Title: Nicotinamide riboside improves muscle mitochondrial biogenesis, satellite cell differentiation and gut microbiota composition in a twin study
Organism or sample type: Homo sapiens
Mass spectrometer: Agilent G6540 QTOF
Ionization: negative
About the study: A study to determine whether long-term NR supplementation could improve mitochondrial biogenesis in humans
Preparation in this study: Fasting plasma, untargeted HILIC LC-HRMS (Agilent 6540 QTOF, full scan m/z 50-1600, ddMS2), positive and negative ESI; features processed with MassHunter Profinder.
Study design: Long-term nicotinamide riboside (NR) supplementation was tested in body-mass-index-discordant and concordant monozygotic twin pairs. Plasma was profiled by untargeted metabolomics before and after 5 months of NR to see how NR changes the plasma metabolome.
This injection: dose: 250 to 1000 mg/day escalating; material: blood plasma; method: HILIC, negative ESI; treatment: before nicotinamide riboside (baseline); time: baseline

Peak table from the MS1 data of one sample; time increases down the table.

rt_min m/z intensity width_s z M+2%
5.24 591.000 9.3e2 14 - -
5.24 262.993 8.9e2 12 - -
5.24 683.000 8.8e2 10 - -
5.24 583.002 8.6e2 15 - -
5.24 455.001 8.6e2 4 - -
5.24 192.990 8.6e2 14 - -
5.24 933.006 7.9e2 3 - -
5.24 598.995 7.8e2 6 - -
5.25 555.000 1.2e3 36 - -
5.25 486.998 1.1e3 22 - -
5.25 709.001 1.1e3 17 - -
5.25 248.054 9.8e2 2 - -
5.25 500.996 9.8e2 14 - -
5.25 458.989 9.3e2 8 - -
5.25 494.990 8.8e2 17 - -
5.25 588.998 8.6e2 7 - -
5.27 316.989 9.9e2 8 - -
5.27 672.996 9.7e2 16 - -
5.27 250.995 9.6e2 9 - -
5.27 478.993 9.5e2 8 - -
5.27 649.002 8.8e2 5 - -
5.27 380.996 8.7e2 19 - -
5.27 721.003 7.9e2 12 - -
5.27 616.997 7.8e2 9 - -
5.28 390.998 1.2e3 21 - -
5.28 426.990 1.1e3 15 - -
5.28 644.992 9.4e2 6 - -
5.28 218.033 9.4e2 15 - -
5.28 240.991 8.9e2 23 - -
5.28 526.995 8.9e2 23 - -
5.28 640.993 8.7e2 15 - -
5.28 651.004 8.5e2 22 - -
5.28 528.989 8.3e2 6 - -
5.28 593.002 8.3e2 5 - -
5.28 405.001 8.0e2 11 - -
5.28 346.997 7.9e2 6 - -
5.29 259.000 1.2e3 26 - -
5.29 376.990 1.2e3 11 - -
5.29 551.000 1.0e3 17 - -
5.29 334.996 9.4e2 25 - -
